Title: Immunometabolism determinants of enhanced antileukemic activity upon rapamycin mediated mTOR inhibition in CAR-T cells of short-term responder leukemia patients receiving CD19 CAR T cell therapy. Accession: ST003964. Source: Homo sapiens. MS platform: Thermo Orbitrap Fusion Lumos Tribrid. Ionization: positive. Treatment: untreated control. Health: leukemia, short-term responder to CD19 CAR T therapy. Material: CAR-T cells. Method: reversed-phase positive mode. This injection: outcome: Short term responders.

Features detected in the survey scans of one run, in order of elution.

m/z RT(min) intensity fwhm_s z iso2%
111.522 13.57 4.9e5 16 - -
221.190 13.57 4.6e5 7 - -
374.290 13.57 3.6e5 10 - -
387.237 13.57 3.5e5 9 - -
207.102 13.57 3.4e5 4 - -
100.014 13.57 3.4e5 6 - -
330.228 13.57 3.2e5 10 - -
155.070 13.57 2.9e5 42 - -
430.280 13.57 2.9e5 8 - -
172.170 13.58 5.5e5 5 - -
221.117 13.58 3.8e5 95 - -
532.312 13.59 3.1e5 9 - -
381.263 13.59 3.1e5 16 - -
209.154 13.61 9.6e5 5 - -
265.180 13.61 7.3e5 9 - -
326.378 13.61 7.1e5 4 - -
355.070 13.61 6.5e5 11 - -
523.288 13.61 4.6e5 84 - -
417.210 13.61 3.3e5 5 - -
463.268 13.61 3.1e5 3 - -
338.217 13.61 3.0e5 10 - -
674.505 13.62 1.1e6 6 1 -
191.179 13.62 6.3e5 6 - -
490.301 13.62 3.9e5 27 - -
244.227 13.62 3.8e5 2 - -
374.254 13.62 3.7e5 24 - -
527.283 13.62 3.0e5 5 - -
386.290 13.62 3.0e5 10 - -
315.180 13.62 3.0e5 8 - -
287.148 13.62 2.9e5 32 - -
330.191 13.62 2.8e5 8 - -
369.152 13.62 2.7e5 15 - -
151.148 13.63 4.4e5 16 - -
196.005 13.63 3.5e5 4 - -
369.263 13.64 4.6e5 35 - -
391.247 13.64 4.2e5 50 - -
437.254 13.64 3.8e5 83 - -
633.139 13.65 4.3e5 4 - -
165.127 13.65 3.5e5 86 - -
333.205 13.65 3.4e5 25 - -
537.304 13.65 3.3e5 21 - -
461.273 13.65 2.9e5 6 - -
555.315 13.66 3.6e5 12 - -
365.157 13.66 2.8e5 17 - -
371.327 13.67 3.6e5 3 - -
520.340 13.67 3.5e5 10 - -
225.185 13.67 3.0e5 6 - -
183.174 13.67 2.9e5 9 - -
378.212 13.68 1.8e6 6 - -
270.243 13.68 7.7e5 15 - -
149.060 13.68 7.3e5 4 - -
541.299 13.68 6.2e5 129 - -
525.304 13.68 5.0e5 91 - -
460.269 13.68 4.9e5 4 - -
445.280 13.68 2.8e5 7 - -
432.238 13.69 1.0e6 5 1 -
395.168 13.69 3.7e5 110 - -
369.352 13.69 2.9e5 12 - -
335.220 13.70 1.5e6 12 - -
170.096 13.70 5.8e5 4 - -
277.216 13.70 4.5e5 68 - -
445.241 13.70 3.9e5 46 - -
479.356 13.70 3.6e5 3 - -
464.285 13.70 3.4e5 58 - -
313.201 13.70 3.1e5 25 - -
288.254 13.71 5.4e5 4 - -
165.164 13.71 4.0e5 10 - -
318.264 13.71 3.9e5 7 - -
323.258 13.71 3.2e5 11 - -
509.309 13.71 2.7e5 4 - -
186.185 13.72 8.2e5 5 - -
448.291 13.72 3.6e5 53 - -
136.112 13.72 2.8e5 36 - -
323.221 13.73 4.5e5 44 - -
534.327 13.74 3.5e5 58 - -
167.143 13.74 3.0e5 6 - -
300.254 13.75 6.9e5 8 - -
325.237 13.75 5.9e5 10 - -
288.196 13.75 3.8e5 3 - -
374.290 13.75 3.3e5 14 - -
384.311 13.75 3.0e5 6 - -
304.212 13.75 2.7e5 5 - -
265.216 13.76 7.2e5 38 - -
356.279 13.76 3.6e5 9 - -
449.252 13.76 3.5e5 18 - -
349.237 13.76 3.2e5 29 - -
321.168 13.76 3.1e5 6 - -
196.006 13.76 3.0e5 20 - -
387.237 13.76 2.7e5 6 - -
430.389 13.78 8.3e5 4 - -
339.253 13.78 5.2e5 34 - -
382.244 13.78 3.9e5 21 - -
145.101 13.78 3.5e5 26 - -
298.274 13.78 3.3e5 4 - -
140.996 13.78 2.8e5 25 - -
444.296 13.78 2.8e5 13 - -
283.227 13.79 6.0e5 27 - -
379.247 13.79 4.1e5 56 - -
599.341 13.79 3.8e5 70 - -
439.194 13.79 3.5e5 20 - -
430.316 13.79 3.1e5 22 - -
107.086 13.79 3.1e5 9 - -
415.232 13.79 3.0e5 7 - -
253.216 13.80 3.9e5 4 - -
444.228 13.80 3.5e5 13 - -
185.117 13.80 3.1e5 12 - -
388.269 13.80 2.8e5 22 - -
211.096 13.81 3.6e5 18 - -
382.316 13.82 1.5e6 4 - -
449.289 13.82 3.9e5 26 - -
103.075 13.82 3.8e5 5 - -
191.143 13.82 2.9e5 14 - -
137.060 13.82 2.8e5 20 - -
688.345 13.83 6.2e5 5 - -
165.983 13.83 4.2e5 82 - -
581.330 13.83 3.7e5 21 - -
371.101 13.83 3.1e5 6 - -
244.154 13.83 3.0e5 7 - -
312.363 13.84 8.6e5 4 - -
111.522 13.84 6.2e5 11 - -
384.296 13.85 7.7e5 5 - -
400.378 13.85 4.2e5 5 - -
364.197 13.85 3.4e5 10 - -
258.170 13.85 2.7e5 6 - -
465.284 13.86 5.1e5 74 - -
367.247 13.86 4.4e5 70 - -
553.299 13.86 3.3e5 12 - -
177.091 13.86 3.3e5 26 - -
429.210 13.86 3.2e5 4 - -
421.259 13.86 3.0e5 10 - -
664.345 13.87 1.6e6 5 1 -
494.812 13.87 9.4e5 11 - -
490.817 13.87 8.2e5 12 - -
474.270 13.87 3.2e5 8 - -
571.309 13.87 3.0e5 5 - -
507.294 13.87 2.8e5 9 - -
402.285 13.87 2.7e5 9 - -
489.230 13.88 3.4e5 10 - -
495.296 13.88 3.1e5 35 - -
369.263 13.88 3.1e5 4 - -
732.546 13.89 1.1e6 5 1 -
299.062 13.89 7.5e5 4 - -
248.059 13.89 4.4e5 3 - -
411.274 13.89 4.1e5 22 - -
281.051 13.89 3.6e5 3 - -
163.148 13.89 3.2e5 29 - -
509.310 13.89 3.0e5 4 - -
494.207 13.90 1.6e6 4 - -
800.579 13.90 3.0e5 10 - -
117.959 13.90 2.7e5 15 - -
416.264 13.91 4.6e5 60 - -
499.162 13.91 3.3e5 3 - -
155.070 13.91 3.2e5 9 - -
315.180 13.91 3.0e5 7 - -
432.296 13.91 3.0e5 7 - -
242.202 13.92 1.0e6 49 - -
467.300 13.92 4.3e5 59 - -
405.263 13.92 3.9e5 13 - -
100.013 13.92 3.3e5 10 - -
115.964 13.93 7.6e5 123 - -
241.178 13.93 6.7e5 5 - -
383.279 13.93 5.4e5 10 - -
453.247 13.93 4.6e5 62 - -
343.286 13.93 3.2e5 8 - -
359.168 13.94 3.8e5 86 - -
203.143 13.94 3.5e5 19 - -
583.345 13.94 3.4e5 12 - -
384.311 13.94 3.1e5 5 - -
111.522 13.95 6.4e5 9 - -
325.201 13.96 1.5e6 8 - -
372.311 13.96 3.5e5 8 - -
365.157 13.97 3.0e5 6 - -
349.236 13.98 6.8e5 10 - -
309.243 13.98 5.1e5 10 - -
363.252 13.98 4.0e5 10 - -
690.361 13.99 5.3e5 4 - -
475.297 13.99 4.1e5 13 - -
225.149 13.99 3.7e5 36 - -
101.509 13.99 3.0e5 19 - -
381.263 13.99 2.9e5 8 - -
151.087 13.99 2.7e5 18 - -
327.253 14.00 8.0e5 8 - -
365.268 14.00 3.9e5 10 - -
100.014 14.00 3.6e5 7 - -
279.121 14.00 3.4e5 14 - -
343.211 14.00 3.4e5 5 - -
435.273 14.00 2.9e5 4 - -
385.274 14.01 8.5e5 4 - -
388.269 14.01 3.5e5 12 - -
151.148 14.01 3.0e5 4 - -
458.420 14.02 1.6e6 9 1 -
730.535 14.02 4.4e5 7 - -
548.275 14.02 4.0e5 4 - -
107.085 14.02 3.9e5 8 - -
271.190 14.02 3.8e5 24 - -
507.294 14.02 3.3e5 9 - -
128.951 14.02 3.2e5 22 - -
320.170 14.02 3.0e5 8 - -
255.232 14.03 8.0e5 7 - -
369.263 14.03 3.9e5 10 - -
